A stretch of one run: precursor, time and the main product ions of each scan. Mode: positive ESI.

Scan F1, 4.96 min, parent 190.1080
BEGIN PEAKS
  91.052:56.2
  91.063:35.6
  93.069:49.3
  115.050:57.5
  117.071:57.5
  118.077:35.6
  119.063:37.0
  119.087:53.4
  131.087:100.0
  131.934:45.2
  145.070:49.3
  145.107:37.0
  147.120:63.0
  148.052:52.1
  150.043:97.3
  151.055:37.0
  153.067:35.6
  161.119:65.7
  162.106:41.1
  163.055:56.2
  163.062:54.2
  164.044:60.3
END PEAKS

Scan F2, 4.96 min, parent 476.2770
BEGIN PEAKS
  114.095:24.5
  123.086:21.2
  123.093:36.3
  131.048:16.9
  140.120:26.3
  148.110:16.6
  148.117:13.6
  149.121:14.7
  207.084:12.6
  208.120:20.3
  209.161:12.6
  219.164:15.8
  251.128:16.3
  309.193:100.0
  309.205:34.0
  310.207:33.0
  323.157:16.6
  337.192:36.3
  390.321:16.1
  417.225:38.7
  459.289:14.5
  476.281:65.5
END PEAKS

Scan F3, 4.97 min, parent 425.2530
BEGIN PEAKS
  84.082:9.9
  100.118:6.6
  114.090:9.1
  121.103:5.7
  130.086:9.5
  195.107:6.4
  205.130:5.8
  208.121:7.7
  210.127:14.2
  239.916:6.7
  245.045:5.7
  278.191:100.0
  279.195:7.4
  291.167:5.5
  296.201:96.4
  296.994:5.9
  297.209:22.1
  309.219:9.2
  380.261:14.7
  384.152:42.9
  385.157:25.3
  385.185:12.9
END PEAKS

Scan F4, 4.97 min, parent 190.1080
BEGIN PEAKS
  80.951:75.5
  91.056:100.0
  92.027:23.7
  102.045:27.0
  115.007:74.3
  115.051:46.2
  115.061:23.7
  116.059:46.2
  117.070:75.5
  131.071:37.2
  131.083:52.9
  143.090:28.2
  150.044:70.9
  151.049:25.9
  153.066:34.9
  159.021:33.8
  161.096:29.3
  163.059:41.7
  163.079:37.2
  164.065:73.9
  172.098:81.1
  174.126:29.3
END PEAKS

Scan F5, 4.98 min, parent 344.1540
BEGIN PEAKS
  109.106:35.1
  225.085:27.4
  225.095:39.3
  236.125:29.5
  250.126:32.1
  250.142:34.7
  257.167:30.3
  265.148:29.2
  265.160:57.9
  266.092:39.0
  280.169:34.2
  282.168:29.0
  283.178:27.1
  294.149:100.0
  296.135:33.4
  298.186:34.2
  326.167:27.5
  326.182:27.9
  326.223:27.8
  326.236:55.7
  327.159:36.6
  344.156:67.8
END PEAKS

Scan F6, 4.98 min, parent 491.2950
BEGIN PEAKS
  100.119:37.2
  114.085:53.2
  114.094:100.0
  160.107:41.5
  171.108:56.4
  193.052:51.1
  210.147:63.8
  312.336:50.0
  315.139:35.1
  318.086:46.8
  330.079:42.6
  341.223:55.3
  341.242:47.9
  356.248:45.7
  357.059:36.2
  375.051:42.6
  400.163:38.3
  427.286:40.4
  431.330:41.5
  473.235:45.7
  474.247:72.3
  488.177:36.2
END PEAKS

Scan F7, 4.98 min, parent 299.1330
BEGIN PEAKS
  83.062:17.0
  128.058:18.2
  129.065:18.8
  133.063:23.4
  145.100:19.5
  149.064:15.5
  159.046:24.6
  169.107:23.8
  177.050:17.7
  177.058:15.5
  177.069:19.5
  179.085:32.2
  193.094:21.5
  194.097:34.7
  195.106:31.0
  208.113:48.0
  236.118:33.7
  237.120:17.6
  264.179:100.0
  264.190:35.6
  282.172:17.9
  282.187:29.2
END PEAKS

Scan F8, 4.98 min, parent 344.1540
BEGIN PEAKS
  189.093:22.4
  197.096:36.8
  198.113:29.1
  205.048:24.2
  221.126:24.9
  223.106:38.2
  225.085:27.9
  227.114:36.4
  234.108:22.4
  248.117:26.8
  251.144:33.0
  252.155:32.2
  263.139:34.2
  265.128:24.5
  265.159:23.4
  280.165:34.0
  283.167:54.2
  294.149:100.0
  296.138:66.2
  326.175:22.0
  327.162:42.4
  327.202:35.4
END PEAKS

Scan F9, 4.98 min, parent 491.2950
BEGIN PEAKS
  133.081:72.5
  193.046:29.2
  198.157:30.0
  244.214:87.5
  254.224:56.6
  295.133:33.3
  389.162:41.7
  391.161:41.7
  395.249:31.7
  412.168:41.7
  417.785:60.0
  421.246:37.5
  427.297:58.0
  428.291:37.5
  428.323:33.3
  429.326:40.8
  445.169:50.0
  448.171:35.0
  455.292:50.0
  457.197:31.7
  482.893:30.0
  486.107:100.0
END PEAKS

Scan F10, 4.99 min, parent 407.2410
BEGIN PEAKS
  196.114:3.5
  201.169:5.0
  208.115:4.0
  263.173:7.0
  264.176:3.8
  274.143:4.7
  277.183:7.7
  278.168:3.9
  278.198:7.1
  279.113:4.7
  291.171:4.3
  308.154:4.0
  324.186:8.4
  338.185:3.6
  348.238:4.3
  362.278:4.2
  366.186:11.2
  366.200:15.4
  367.152:17.4
  389.212:10.2
  392.245:100.0
  393.250:37.9
END PEAKS

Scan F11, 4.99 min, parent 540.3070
BEGIN PEAKS
  89.060:74.3
  133.085:100.0
  133.097:24.9
  153.055:20.5
  155.075:33.2
  177.110:31.9
  179.136:32.8
  217.151:21.4
  225.168:20.1
  239.154:19.9
  239.170:20.5
  275.203:21.8
  287.155:25.3
  331.184:25.3
  373.748:20.1
  377.284:44.6
  395.279:21.4
  410.297:24.0
  430.190:28.0
  450.236:30.1
  499.113:22.7
  523.402:23.6
END PEAKS

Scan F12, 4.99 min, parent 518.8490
BEGIN PEAKS
  100.115:65.8
  114.089:63.9
  114.096:45.8
  137.080:30.3
  151.116:28.3
  196.139:31.3
  209.170:55.9
  258.134:30.3
  268.203:31.4
  268.215:85.8
  276.739:67.8
  324.761:100.0
  325.260:46.0
  333.268:47.4
  366.748:30.3
  388.277:44.0
  388.291:59.9
  413.068:34.9
  419.148:43.4
  430.193:30.3
  437.821:32.9
  437.842:33.6
END PEAKS

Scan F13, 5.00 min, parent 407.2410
BEGIN PEAKS
  112.112:20.7
  114.099:16.3
  149.027:19.3
  195.112:21.2
  199.109:15.2
  210.093:11.0
  275.168:13.2
  278.193:11.6
  291.197:13.2
  321.052:12.1
  322.096:13.8
  324.175:12.1
  366.193:16.8
  366.205:68.0
  367.134:12.7
  367.152:29.5
  367.205:14.0
  392.245:100.0
  392.266:26.7
  393.243:16.7
  393.260:15.5
  407.246:28.2
END PEAKS

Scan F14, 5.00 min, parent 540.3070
BEGIN PEAKS
  89.060:29.7
  113.062:8.2
  114.093:13.4
  133.090:100.0
  139.079:7.5
  155.081:10.0
  177.111:10.7
  195.121:10.5
  207.061:10.5
  239.162:10.4
  243.122:6.5
  283.180:8.7
  301.144:6.7
  305.225:6.7
  369.268:7.7
  394.289:7.0
  396.806:8.5
  444.182:7.1
  453.366:8.0
  458.947:6.8
  481.166:13.7
  499.242:10.4
END PEAKS

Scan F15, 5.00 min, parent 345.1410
BEGIN PEAKS
  67.057:19.5
  116.069:24.6
  175.080:66.0
  197.097:47.1
  207.108:20.1
  207.118:19.4
  216.047:35.6
  217.109:41.7
  225.090:62.9
  246.097:25.5
  248.144:23.4
  265.167:37.6
  281.158:19.5
  282.191:33.3
  283.168:100.0
  283.178:24.6
  284.178:19.1
  299.172:22.2
  300.201:19.8
  310.244:19.5
  327.171:43.8
  328.189:81.6
END PEAKS

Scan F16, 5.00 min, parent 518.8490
BEGIN PEAKS
  177.111:49.1
  193.077:57.6
  199.073:40.7
  231.126:39.0
  245.193:90.7
  268.714:75.4
  323.237:100.0
  324.770:49.1
  327.218:54.2
  332.255:50.8
  333.267:46.6
  340.251:52.5
  341.253:51.7
  354.247:53.4
  381.312:42.4
  435.342:41.5
  437.143:47.4
  437.328:44.9
  446.341:51.7
  453.844:39.0
  470.313:45.7
  484.312:39.8
END PEAKS

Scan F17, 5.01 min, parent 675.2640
BEGIN PEAKS
  87.020:1.3
  185.042:1.0
  231.132:1.0
  234.198:1.0
  289.743:1.6
  334.254:2.0
  419.100:1.9
  424.893:1.3
  451.204:0.9
  477.357:1.0
  499.205:3.6
  499.231:35.6
  500.233:11.3
  501.234:2.2
  509.264:1.4
  613.085:1.3
  630.844:1.6
  632.271:1.4
  665.943:1.0
  667.459:2.3
  667.725:1.1
  675.261:100.0
END PEAKS

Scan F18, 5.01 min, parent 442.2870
BEGIN PEAKS
  100.113:100.0
  100.120:28.3
  108.110:11.9
  114.093:14.1
  183.087:10.1
  207.070:14.9
  213.181:9.8
  233.129:27.6
  289.191:10.7
  297.196:13.1
  299.188:10.4
  310.074:10.4
  323.274:11.5
  355.165:22.9
  379.247:22.3
  400.239:16.3
  401.168:19.0
  401.213:17.5
  402.151:12.5
  424.128:10.1
  425.190:12.8
  425.261:10.7
END PEAKS

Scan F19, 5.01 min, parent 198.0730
BEGIN PEAKS
  88.987:2.5
  116.975:3.5
  127.057:4.1
  128.063:4.7
  129.069:3.8
  141.071:2.6
  143.089:2.9
  152.063:12.3
  153.069:3.6
  154.069:2.7
  155.086:10.5
  155.096:3.5
  156.098:2.1
  168.057:9.3
  169.073:3.2
  169.086:2.5
  182.076:4.9
  183.083:100.0
  184.094:5.6
END PEAKS

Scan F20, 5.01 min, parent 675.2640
BEGIN PEAKS
  212.131:1.1
  341.138:1.9
  499.229:50.2
  500.227:3.3
  500.247:3.3
  531.087:2.0
  573.829:1.1
  617.824:1.1
  675.262:100.0
END PEAKS

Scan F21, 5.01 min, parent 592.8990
BEGIN PEAKS
  114.093:23.1
  121.031:13.5
  227.169:16.9
  244.205:12.2
  311.162:14.4
  314.206:79.9
  314.223:44.7
  315.218:100.0
  399.278:12.0
  399.295:16.2
  408.296:30.2
  462.803:14.5
  462.818:13.1
  464.330:27.7
  465.337:16.4
  472.832:16.2
  520.879:46.3
  521.369:39.2
  521.869:16.8
  529.879:12.0
  583.912:17.3
  584.408:14.6
END PEAKS

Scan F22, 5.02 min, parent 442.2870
BEGIN PEAKS
  83.087:17.5
  91.055:9.5
  100.111:100.0
  100.118:54.3
  114.097:8.5
  179.128:32.1
  228.185:20.3
  259.234:8.7
  264.213:10.3
  284.175:18.7
  295.170:14.6
  315.173:9.2
  323.284:22.6
  331.214:8.7
  343.237:11.8
  360.096:11.8
  362.131:14.4
  371.211:9.0
  377.190:14.6
  393.205:16.2
  396.174:8.5
  426.139:9.0
END PEAKS

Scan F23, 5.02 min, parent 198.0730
BEGIN PEAKS
  115.063:8.7
  116.982:4.7
  128.058:3.6
  129.070:4.0
  152.061:9.0
  152.069:4.3
  153.069:4.4
  154.070:5.1
  154.084:3.8
  155.086:12.1
  156.083:2.6
  168.060:7.2
  168.096:2.7
  169.064:2.6
  181.104:3.1
  182.067:2.6
  182.075:6.9
  182.101:4.1
  183.081:100.0
  184.077:3.0
  184.087:5.3
  184.114:2.5
END PEAKS

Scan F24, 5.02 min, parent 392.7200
BEGIN PEAKS
  73.029:2.4
  80.061:10.2
  89.058:7.1
  89.065:5.2
  102.068:13.1
  124.085:3.0
  133.084:6.6
  133.097:2.0
  255.117:2.4
  290.151:2.0
  290.168:3.4
  309.099:2.3
  312.137:2.4
  312.202:3.3
  335.140:2.7
  338.142:2.0
  353.173:100.0
  358.147:2.4
  376.239:10.4
END PEAKS

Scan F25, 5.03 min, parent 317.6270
BEGIN PEAKS
  95.088:16.2
  135.081:15.6
  136.060:18.3
  182.149:15.1
  183.114:15.9
  186.099:11.9
  189.092:11.9
  197.127:14.6
  223.114:28.3
  234.047:11.6
  241.171:12.7
  248.130:21.6
  269.047:16.4
  269.205:12.7
  271.221:12.4
  272.963:13.5
  292.122:16.7
  297.199:13.8
  299.168:13.8
  299.211:100.0
  300.158:18.9
  300.213:14.8
END PEAKS

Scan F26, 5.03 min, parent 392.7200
BEGIN PEAKS
  73.031:4.0
  80.055:7.9
  87.051:3.8
  89.052:2.1
  89.058:11.9
  89.064:10.3
  101.077:2.2
  102.063:5.6
  102.068:12.8
  103.074:3.7
  111.078:3.4
  124.082:7.6
  133.085:16.2
  133.095:2.9
  146.097:6.9
  155.104:2.0
  176.083:2.2
  177.113:3.1
  288.175:2.0
  312.200:10.7
  353.173:100.0
  376.241:3.0
END PEAKS

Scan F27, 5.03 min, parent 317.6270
BEGIN PEAKS
  84.047:51.4
  91.058:82.8
  107.088:77.1
  135.045:51.4
  145.100:57.1
  150.096:60.0
  157.102:100.0
  167.995:71.4
  171.123:81.4
  193.038:60.0
  199.098:84.4
  232.186:64.3
  235.112:97.1
  236.163:78.6
  247.100:65.7
  255.101:71.7
  255.113:54.3
  257.195:64.3
  263.133:65.7
  281.157:71.4
  300.173:73.3
  302.065:52.8
END PEAKS

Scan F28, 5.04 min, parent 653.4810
BEGIN PEAKS
  114.091:29.4
  187.135:27.7
  211.121:32.3
  229.122:24.1
  230.066:19.1
  241.153:18.2
  315.193:83.2
  316.202:19.5
  357.288:32.7
  410.311:25.9
  413.346:28.2
  452.353:24.1
  523.388:54.5
  537.412:26.8
  539.565:25.9
  557.357:18.2
  618.468:29.1
  635.485:22.8
  636.473:100.0
  637.491:54.1
  644.961:19.5
  648.431:23.6
END PEAKS

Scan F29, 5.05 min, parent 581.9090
BEGIN PEAKS
  114.087:42.0
  114.094:35.1
  199.101:24.9
  210.146:26.7
  268.212:38.3
  276.217:29.2
  324.754:38.3
  327.043:33.2
  341.264:39.4
  354.247:40.0
  402.117:24.9
  437.840:42.9
  444.814:26.4
  449.325:25.2
  453.348:30.0
  453.836:40.2
  454.353:30.8
  509.884:72.5
  510.387:90.2
  523.280:28.2
  573.418:100.0
  573.915:44.5
END PEAKS

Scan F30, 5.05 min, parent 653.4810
BEGIN PEAKS
  167.075:21.9
  209.164:16.8
  227.173:16.8
  231.125:18.9
  251.095:20.6
  335.208:39.5
  385.357:17.7
  397.294:25.2
  413.352:27.8
  471.355:15.6
  509.387:15.6
  510.404:27.8
  523.365:18.9
  523.401:25.2
  524.388:34.1
  603.650:19.3
  618.464:16.4
  636.325:16.4
  636.489:100.0
  637.492:20.2
  644.465:35.3
  644.889:40.8
END PEAKS

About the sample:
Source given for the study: cover crops
Preparation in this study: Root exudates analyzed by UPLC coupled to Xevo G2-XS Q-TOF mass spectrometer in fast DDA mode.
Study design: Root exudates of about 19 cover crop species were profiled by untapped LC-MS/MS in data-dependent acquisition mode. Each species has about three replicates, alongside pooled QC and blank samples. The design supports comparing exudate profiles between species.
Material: root exudate
Title: CoverCrop RootExudates LCMS/MS DDA
